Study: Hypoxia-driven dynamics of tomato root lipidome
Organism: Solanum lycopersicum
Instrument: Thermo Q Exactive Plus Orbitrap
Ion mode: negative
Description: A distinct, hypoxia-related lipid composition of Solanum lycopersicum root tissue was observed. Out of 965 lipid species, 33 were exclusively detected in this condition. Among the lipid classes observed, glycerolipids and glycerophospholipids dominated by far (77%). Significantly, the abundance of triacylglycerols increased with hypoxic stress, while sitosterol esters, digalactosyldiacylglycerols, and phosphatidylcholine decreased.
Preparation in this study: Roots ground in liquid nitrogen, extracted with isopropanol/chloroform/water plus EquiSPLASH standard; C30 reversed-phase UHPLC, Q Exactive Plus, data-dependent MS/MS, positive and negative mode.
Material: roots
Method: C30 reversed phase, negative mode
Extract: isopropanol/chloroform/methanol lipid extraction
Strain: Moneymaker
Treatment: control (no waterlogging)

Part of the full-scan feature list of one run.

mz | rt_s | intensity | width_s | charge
178.9769 | 4 | 1.0e5 | 7 | -
117.9177 | 8 | 3.0e5 | 7 | -
113.9249 | 9 | 5.3e5 | 8 | -
100.9245 | 9 | 4.1e5 | 10 | -
115.9152 | 10 | 6.9e4 | 8 | -
205.8391 | 11 | 1.4e5 | 3 | -
207.8362 | 11 | 1.1e5 | 3 | -
144.9794 | 13 | 7.0e4 | 4 | -
117.9177 | 14 | 2.8e5 | 8 | -
148.9379 | 14 | 6.5e4 | 12 | -
113.0230 | 15 | 6.3e4 | 6 | -
113.9249 | 15 | 4.6e5 | 2 | -
101.9227 | 15 | 1.1e5 | 31 | -
115.9597 | 15 | 6.6e4 | 6 | -
115.9154 | 15 | 6.5e4 | 9 | -
145.0495 | 19 | 5.4e5 | 1 | 1
173.0810 | 19 | 5.3e5 | 1 | -
159.0652 | 19 | 3.3e5 | 1 | -
131.0337 | 19 | 3.3e5 | 1 | -
133.9223 | 19 | 3.1e5 | 8 | -
117.0179 | 19 | 2.4e5 | 1 | -
293.1761 | 19 | 1.9e5 | 1 | -
221.0815 | 19 | 1.1e5 | 2 | -
128.0340 | 19 | 1.1e5 | 2 | -
201.1126 | 19 | 9.8e4 | 1 | -
185.0811 | 19 | 9.1e4 | 1 | -
226.9781 | 19 | 7.0e4 | 2 | -
113.9249 | 19 | 4.2e5 | 2 | -
101.9400 | 19 | 2.6e5 | 7 | -
144.9165 | 20 | 7.6e4 | 18 | -
144.8660 | 20 | 6.8e4 | 3 | -
115.9152 | 20 | 6.4e4 | 13 | -
146.9374 | 20 | 1.0e5 | 10 | -
113.0229 | 21 | 6.6e4 | 5 | -
293.1761 | 23 | 1.2e5 | 3 | -
113.9249 | 23 | 4.0e5 | 6 | -
113.9249 | 27 | 3.8e5 | 2 | -
100.9245 | 27 | 3.1e5 | 5 | -
144.9165 | 27 | 6.4e4 | 10 | -
133.9223 | 28 | 2.7e5 | 12 | -
113.9249 | 30 | 3.8e5 | 3 | -
101.9400 | 30 | 2.3e5 | 22 | -
134.9205 | 30 | 7.0e4 | 18 | -
117.9177 | 32 | 2.0e5 | 2 | -
193.9305 | 32 | 6.6e4 | 28 | -
147.9200 | 32 | 1.2e5 | 10 | 1
207.8361 | 33 | 6.7e4 | 2 | -
131.9144 | 38 | 2.7e5 | 6 | -
117.9177 | 38 | 2.0e5 | 5 | -
118.9255 | 38 | 1.1e5 | 18 | -
187.0968 | 39 | 4.6e5 | 2 | 1
173.0810 | 39 | 2.9e5 | 2 | -
159.0652 | 39 | 1.6e5 | 2 | -
293.1761 | 39 | 8.6e4 | 2 | -
221.0814 | 39 | 7.9e4 | 2 | -
146.9374 | 40 | 9.4e4 | 2 | -
148.9379 | 41 | 7.0e4 | 29 | -
100.9245 | 42 | 2.9e5 | 4 | -
146.9374 | 43 | 8.0e4 | 2 | -
147.9200 | 43 | 1.2e5 | 14 | -
146.9374 | 44 | 9.3e4 | 3 | -
342.8550 | 47 | 1.1e5 | 48 | -
100.9245 | 49 | 4.1e5 | 9 | -
165.8935 | 50 | 5.3e5 | 2 | -
181.8886 | 50 | 4.8e5 | 2 | -
113.9249 | 50 | 4.6e5 | 3 | -
131.9144 | 50 | 4.2e5 | 13 | -
135.8936 | 50 | 4.1e5 | 4 | -
165.8364 | 50 | 2.8e5 | 3 | -
163.8393 | 50 | 2.6e5 | 5 | -
320.0318 | 51 | 1.7e5 | 5 | -
365.0183 | 51 | 1.7e5 | 14 | -
183.8971 | 51 | 1.7e5 | 13 | -
134.8638 | 51 | 1.3e5 | 13 | -
173.8682 | 51 | 9.1e4 | 9 | -
182.8993 | 51 | 8.0e4 | 10 | -
175.8653 | 51 | 6.7e4 | 7 | -
322.8932 | 53 | 4.5e5 | 6 | -
358.1299 | 53 | 4.3e5 | 13 | -
160.9145 | 53 | 3.8e5 | 8 | -
246.8738 | 53 | 3.7e5 | 6 | -
312.8645 | 53 | 3.2e5 | 6 | -
256.9028 | 53 | 3.2e5 | 6 | -
186.9174 | 53 | 3.1e5 | 8 | -
314.8616 | 53 | 2.3e5 | 7 | -
304.8325 | 53 | 2.2e5 | 7 | -
390.8807 | 53 | 2.2e5 | 6 | -
338.8671 | 53 | 2.1e5 | 6 | -
132.8666 | 53 | 2.0e5 | 12 | -
228.9934 | 53 | 1.9e5 | 13 | -
324.8904 | 53 | 1.9e5 | 6 | -
166.8596 | 53 | 1.8e5 | 6 | -
255.0277 | 53 | 1.8e5 | 6 | -
431.1923 | 53 | 1.7e5 | 10 | -
623.2393 | 53 | 1.4e5 | 13 | -
328.8384 | 53 | 1.4e5 | 6 | -
237.0250 | 53 | 1.3e5 | 10 | -
417.0620 | 53 | 1.3e5 | 6 | -
201.0762 | 53 | 1.1e5 | 14 | -
297.1113 | 53 | 1.1e5 | 6 | -
272.8770 | 53 | 1.1e5 | 8 | -
176.8886 | 53 | 1.1e5 | 6 | -
559.1286 | 53 | 1.1e5 | 10 | -
403.1402 | 53 | 1.0e5 | 10 | -
112.0027 | 53 | 9.5e4 | 14 | -
178.8857 | 53 | 9.2e4 | 7 | -
130.9625 | 53 | 8.8e4 | 11 | -
251.8853 | 53 | 8.7e4 | 8 | -
416.8833 | 53 | 7.6e4 | 6 | 3
202.8916 | 53 | 7.5e4 | 8 | -
296.0624 | 53 | 7.3e4 | 6 | -
226.9961 | 54 | 5.2e5 | 10 | -
391.0804 | 54 | 5.1e5 | 6 | -
120.9264 | 54 | 5.1e5 | 12 | -
316.9480 | 54 | 5.0e5 | 6 | -
230.8996 | 54 | 4.7e5 | 6 | -
385.1143 | 54 | 4.6e5 | 10 | 1
172.9404 | 54 | 4.6e5 | 6 | -
244.8767 | 54 | 4.5e5 | 6 | -
332.9221 | 54 | 4.2e5 | 8 | -
240.9286 | 54 | 4.1e5 | 6 | -
421.0910 | 54 | 3.9e5 | 6 | -
111.0074 | 54 | 3.7e5 | 11 | -
358.0830 | 54 | 3.7e5 | 6 | -
129.0544 | 54 | 3.4e5 | 14 | -
296.8903 | 54 | 3.3e5 | 6 | -
112.9801 | 54 | 3.3e5 | 14 | -
327.1217 | 54 | 3.2e5 | 11 | -
374.1248 | 54 | 3.1e5 | 11 | -
112.9884 | 54 | 3.0e5 | 11 | -
131.0337 | 54 | 2.9e5 | 13 | -
145.0131 | 54 | 2.6e5 | 11 | -
261.1343 | 54 | 2.6e5 | 11 | -
270.8797 | 54 | 2.5e5 | 8 | -
348.0540 | 54 | 2.4e5 | 6 | -
186.1129 | 54 | 2.3e5 | 11 | -
145.0494 | 54 | 2.3e5 | 18 | -
152.9950 | 54 | 2.1e5 | 10 | -
302.8356 | 54 | 2.1e5 | 6 | -
250.0568 | 54 | 2.1e5 | 10 | -
401.1093 | 54 | 1.9e5 | 6 | -
365.1093 | 54 | 1.9e5 | 6 | -
308.9163 | 54 | 1.9e5 | 6 | -
195.0292 | 54 | 1.9e5 | 10 | -
242.0247 | 54 | 1.8e5 | 11 | -
257.0891 | 54 | 1.8e5 | 8 | -
459.1638 | 54 | 1.8e5 | 6 | -
469.1931 | 54 | 1.8e5 | 8 | -
565.1928 | 54 | 1.8e5 | 8 | -
113.0223 | 54 | 1.7e5 | 23 | -
393.0770 | 54 | 1.7e5 | 6 | -
265.0567 | 54 | 1.7e5 | 10 | -
299.0906 | 54 | 1.6e5 | 10 | -
383.1481 | 54 | 1.6e5 | 8 | -
391.1617 | 54 | 1.5e5 | 13 | -
188.9147 | 54 | 1.5e5 | 6 | -
348.8960 | 54 | 1.4e5 | 8 | -
381.1319 | 54 | 1.4e5 | 6 | -
421.1633 | 54 | 1.4e5 | 6 | -
296.0825 | 54 | 1.4e5 | 10 | -
204.0509 | 54 | 1.4e5 | 6 | -
555.1646 | 54 | 1.3e5 | 6 | -
217.0536 | 54 | 1.3e5 | 13 | -
112.9889 | 54 | 1.3e5 | 22 | -
400.9095 | 54 | 1.2e5 | 6 | -
127.0365 | 54 | 1.2e5 | 16 | -
474.1771 | 54 | 1.2e5 | 8 | -
439.1170 | 54 | 1.2e5 | 6 | -
215.0045 | 54 | 1.1e5 | 8 | -
319.0592 | 54 | 1.1e5 | 5 | -
226.0120 | 54 | 1.1e5 | 6 | -
340.8643 | 54 | 1.0e5 | 6 | -
282.1136 | 54 | 9.9e4 | 8 | -
225.0615 | 54 | 9.8e4 | 8 | -
449.1452 | 54 | 9.4e4 | 8 | -
262.8480 | 54 | 9.1e4 | 6 | -
213.0763 | 54 | 8.8e4 | 13 | -
231.0872 | 54 | 8.8e4 | 12 | -
200.0195 | 54 | 8.7e4 | 10 | -
461.1628 | 54 | 8.5e4 | 10 | -
375.1663 | 54 | 8.1e4 | 8 | -
447.1507 | 54 | 8.1e4 | 11 | -
371.0985 | 54 | 8.1e4 | 8 | -
431.1191 | 54 | 8.1e4 | 6 | -
475.2183 | 54 | 7.7e4 | 11 | -
137.0345 | 54 | 7.7e4 | 10 | -
113.0239 | 56 | 2.3e5 | 10 | -
365.1375 | 56 | 1.9e5 | 10 | -
309.1197 | 56 | 1.7e5 | 11 | -
164.0344 | 56 | 8.2e4 | 13 | -
337.1508 | 57 | 3.3e5 | 13 | -
280.9084 | 57 | 2.6e5 | 10 | -
172.0242 | 57 | 2.6e5 | 11 | -
212.9204 | 57 | 1.8e5 | 10 | -
260.9164 | 57 | 1.1e5 | 15 | -
175.0604 | 57 | 7.4e4 | 8 | -
228.1603 | 59 | 5.3e5 | 8 | -
278.0883 | 59 | 4.7e5 | 13 | -
217.1077 | 59 | 4.4e5 | 10 | -
407.1563 | 59 | 4.2e5 | 10 | -
156.9800 | 59 | 4.1e5 | 24 | -
181.0499 | 59 | 3.9e5 | 11 | -
239.1054 | 59 | 3.6e5 | 6 | -
163.0239 | 59 | 3.6e5 | 13 | -
379.1254 | 59 | 3.2e5 | 10 | -
249.0616 | 59 | 3.0e5 | 13 | -
177.0185 | 59 | 2.7e5 | 6 | -
167.0340 | 59 | 2.7e5 | 13 | -
159.0653 | 59 | 2.6e5 | 13 | -
149.0234 | 59 | 2.6e5 | 11 | -
410.0755 | 59 | 2.4e5 | 11 | -
270.0565 | 59 | 2.3e5 | 11 | -
227.0922 | 59 | 2.2e5 | 13 | -
301.0718 | 59 | 2.1e5 | 11 | -
234.0698 | 59 | 2.1e5 | 11 | -
214.1444 | 59 | 2.0e5 | 13 | -
332.9923 | 59 | 1.9e5 | 14 | -
130.9430 | 59 | 1.9e5 | 10 | -
229.1078 | 59 | 1.9e5 | 11 | -
161.0810 | 59 | 1.9e5 | 8 | -
318.0621 | 59 | 1.8e5 | 8 | -
154.0136 | 59 | 1.8e5 | 13 | -
157.0496 | 59 | 1.8e5 | 14 | -
393.1775 | 59 | 1.7e5 | 13 | -
198.0402 | 59 | 1.6e5 | 14 | -
210.0404 | 59 | 1.6e5 | 6 | -
232.0826 | 59 | 1.5e5 | 10 | -
261.9142 | 59 | 1.5e5 | 16 | -
212.0196 | 59 | 1.4e5 | 13 | -
218.0302 | 59 | 1.4e5 | 11 | -
193.0498 | 59 | 1.3e5 | 10 | -
249.1343 | 59 | 1.3e5 | 6 | -
431.2286 | 59 | 1.2e5 | 13 | -
359.1335 | 59 | 1.1e5 | 13 | -
278.9951 | 59 | 1.1e5 | 10 | -
393.0500 | 59 | 1.0e5 | 13 | -
289.0240 | 59 | 1.0e5 | 10 | -
115.0023 | 59 | 9.8e4 | 11 | -
162.0187 | 59 | 9.3e4 | 11 | -
143.0338 | 59 | 9.3e4 | 16 | -
235.0608 | 59 | 9.3e4 | 10 | -
159.0289 | 59 | 9.1e4 | 16 | -
241.1081 | 59 | 8.8e4 | 10 | -
183.0655 | 59 | 6.3e4 | 15 | -
151.0390 | 61 | 5.7e5 | 10 | -
215.1285 | 61 | 5.4e5 | 8 | 1
189.1125 | 61 | 4.8e5 | 8 | -
199.0970 | 61 | 4.7e5 | 8 | -
175.0967 | 61 | 4.4e5 | 6 | -
171.0654 | 61 | 4.4e5 | 8 | -
117.0544 | 61 | 4.0e5 | 10 | -
287.0023 | 61 | 3.9e5 | 8 | -
269.1397 | 61 | 3.8e5 | 10 | 1
287.1503 | 61 | 3.7e5 | 10 | -
169.0861 | 61 | 3.4e5 | 10 | -
239.0925 | 61 | 3.3e5 | 8 | -
238.0720 | 61 | 2.7e5 | 8 | -
243.1237 | 61 | 2.7e5 | 6 | -
213.1128 | 61 | 2.6e5 | 8 | -
183.1019 | 61 | 2.6e5 | 8 | -
164.9466 | 61 | 2.3e5 | 6 | -
177.0549 | 61 | 2.2e5 | 6 | -
479.2137 | 61 | 2.2e5 | 8 | -
197.0813 | 61 | 2.1e5 | 14 | -
231.1236 | 61 | 2.0e5 | 8 | -
157.0860 | 61 | 2.0e5 | 8 | -
297.1708 | 61 | 1.9e5 | 11 | -
253.1083 | 61 | 1.9e5 | 6 | -
165.0548 | 61 | 1.9e5 | 6 | -
245.1394 | 61 | 1.8e5 | 8 | -
497.2242 | 61 | 1.8e5 | 6 | -
143.0703 | 61 | 1.8e5 | 10 | -
195.0657 | 61 | 1.7e5 | 6 | -
327.1816 | 61 | 1.7e5 | 6 | -
493.2294 | 61 | 1.7e5 | 8 | -
357.1921 | 61 | 1.7e5 | 6 | -
287.0447 | 61 | 1.7e5 | 6 | -
341.1973 | 61 | 1.7e5 | 8 | -
257.1032 | 61 | 1.7e5 | 8 | -
163.0392 | 61 | 1.6e5 | 6 | -
271.1487 | 61 | 1.6e5 | 6 | -
215.0922 | 61 | 1.6e5 | 13 | -
379.1615 | 61 | 1.6e5 | 8 | -
325.1661 | 61 | 1.6e5 | 13 | -
181.0862 | 61 | 1.5e5 | 6 | -
353.1610 | 61 | 1.5e5 | 8 | -
271.1553 | 61 | 1.5e5 | 11 | -
209.0815 | 61 | 1.5e5 | 6 | -
135.0440 | 61 | 1.5e5 | 6 | -
168.0294 | 61 | 1.5e5 | 6 | -
103.0386 | 61 | 1.5e5 | 16 | -
179.0341 | 61 | 1.4e5 | 8 | -
155.0704 | 61 | 1.4e5 | 8 | -
207.0656 | 61 | 1.3e5 | 11 | -
225.0072 | 61 | 1.3e5 | 11 | -
259.1188 | 61 | 1.2e5 | 8 | -
317.1607 | 61 | 1.2e5 | 13 | -
166.0501 | 61 | 1.2e5 | 13 | -
273.1346 | 61 | 1.2e5 | 10 | -
237.0763 | 61 | 1.2e5 | 8 | -
311.1867 | 61 | 1.1e5 | 13 | -
311.1504 | 61 | 1.1e5 | 13 | -
115.0751 | 61 | 1.1e5 | 10 | -
117.0179 | 61 | 1.1e5 | 17 | -
513.1195 | 61 | 1.1e5 | 13 | -
247.1186 | 61 | 1.1e5 | 10 | -
122.0234 | 61 | 1.0e5 | 8 | -
285.1709 | 61 | 1.0e5 | 11 | -
277.1225 | 61 | 1.0e5 | 11 | -
337.1297 | 61 | 1.0e5 | 11 | -
271.1184 | 61 | 1.0e5 | 8 | -
511.2396 | 61 | 1.0e5 | 6 | -
225.0554 | 61 | 9.6e4 | 6 | -
569.2452 | 61 | 9.6e4 | 13 | -
210.0767 | 61 | 9.4e4 | 15 | -
180.9206 | 61 | 9.4e4 | 8 | -
329.0872 | 61 | 9.3e4 | 14 | -
405.1397 | 61 | 9.3e4 | 13 | -
219.1233 | 61 | 9.3e4 | 8 | -
583.2611 | 61 | 9.2e4 | 6 | -
189.0762 | 61 | 8.8e4 | 11 | -
323.1502 | 61 | 8.6e4 | 6 | -
259.1551 | 61 | 8.6e4 | 8 | -
257.0347 | 61 | 8.4e4 | 11 | -
252.0878 | 61 | 8.4e4 | 6 | -
197.1177 | 61 | 8.2e4 | 8 | -
115.0387 | 61 | 8.1e4 | 24 | -
245.1030 | 61 | 8.0e4 | 10 | -
205.0865 | 61 | 7.9e4 | 5 | -
267.1242 | 61 | 7.8e4 | 8 | -
521.1247 | 61 | 7.5e4 | 10 | -
291.1451 | 61 | 7.4e4 | 10 | -
224.0561 | 61 | 7.3e4 | 11 | -
301.1295 | 61 | 7.0e4 | 8 | -
289.1660 | 61 | 7.0e4 | 10 | -
207.1021 | 61 | 6.9e4 | 11 | -
275.1503 | 61 | 6.6e4 | 11 | -
223.0973 | 61 | 6.4e4 | 8 | -
235.1702 | 62 | 5.6e5 | 8 | -
255.1238 | 62 | 4.9e5 | 10 | -
227.1286 | 62 | 3.5e5 | 11 | -
241.0869 | 62 | 3.4e5 | 6 | -
241.1445 | 62 | 3.3e5 | 14 | -
229.1443 | 62 | 2.9e5 | 13 | -
231.1599 | 62 | 2.8e5 | 6 | -
152.0343 | 62 | 2.6e5 | 8 | -
303.1452 | 62 | 2.1e5 | 11 | -
257.1396 | 62 | 2.1e5 | 10 | -
285.1345 | 62 | 2.0e5 | 15 | -
251.0174 | 62 | 1.9e5 | 6 | -
217.1442 | 62 | 1.8e5 | 10 | -
283.1554 | 62 | 1.7e5 | 13 | -
346.0757 | 62 | 1.6e5 | 6 | -
199.1334 | 62 | 1.4e5 | 13 | -
273.1711 | 62 | 1.1e5 | 13 | -
141.0909 | 62 | 1.1e5 | 15 | -
299.1863 | 62 | 1.0e5 | 11 | -
318.0419 | 62 | 8.2e4 | 8 | -
287.1865 | 62 | 7.7e4 | 11 | -
135.0287 | 62 | 7.2e4 | 13 | -
316.0257 | 64 | 3.5e5 | 6 | -
271.0283 | 64 | 1.6e5 | 8 | -
185.1176 | 64 | 1.6e5 | 10 | -
272.0361 | 64 | 1.3e5 | 11 | -
150.0009 | 64 | 1.2e5 | 8 | -
267.0876 | 64 | 1.0e5 | 8 | -
187.9411 | 64 | 6.9e4 | 11 | -
165.9781 | 66 | 3.6e5 | 10 | -
181.9734 | 66 | 2.3e5 | 10 | -
299.1502 | 66 | 1.7e5 | 11 | -
269.1760 | 66 | 1.3e5 | 11 | -
749.2852 | 66 | 6.6e4 | 8 | -
193.0863 | 67 | 5.3e5 | 11 | -
223.1337 | 67 | 4.9e5 | 8 | -
243.1601 | 67 | 2.7e5 | 11 | -
421.2082 | 67 | 1.9e5 | 8 | -
315.1817 | 67 | 1.7e5 | 13 | -
423.1640 | 67 | 1.6e5 | 6 | -
326.2056 | 67 | 1.6e5 | 10 | -
381.1534 | 67 | 1.0e5 | 11 | -
345.1558 | 67 | 8.4e4 | 14 | -
387.2868 | 69 | 5.0e5 | 6 | -
201.1489 | 69 | 4.5e5 | 6 | -
257.1757 | 69 | 4.0e5 | 6 | -
329.1611 | 69 | 3.9e5 | 6 | 1
392.0936 | 69 | 3.1e5 | 6 | -
333.1355 | 69 | 3.1e5 | 5 | -
207.1385 | 69 | 2.9e5 | 13 | -
393.1019 | 69 | 2.8e5 | 8 | -
255.1602 | 69 | 2.4e5 | 18 | -
318.1922 | 69 | 2.2e5 | 6 | -
571.2556 | 69 | 2.1e5 | 6 | -
343.1691 | 69 | 2.0e5 | 6 | -
357.2286 | 69 | 2.0e5 | 10 | -
271.1915 | 69 | 1.7e5 | 6 | -
457.2233 | 69 | 1.6e5 | 6 | -
285.2071 | 69 | 1.6e5 | 10 | -
343.2129 | 69 | 1.6e5 | 18 | -
295.1552 | 69 | 1.5e5 | 13 | -
313.2387 | 69 | 1.5e5 | 8 | -
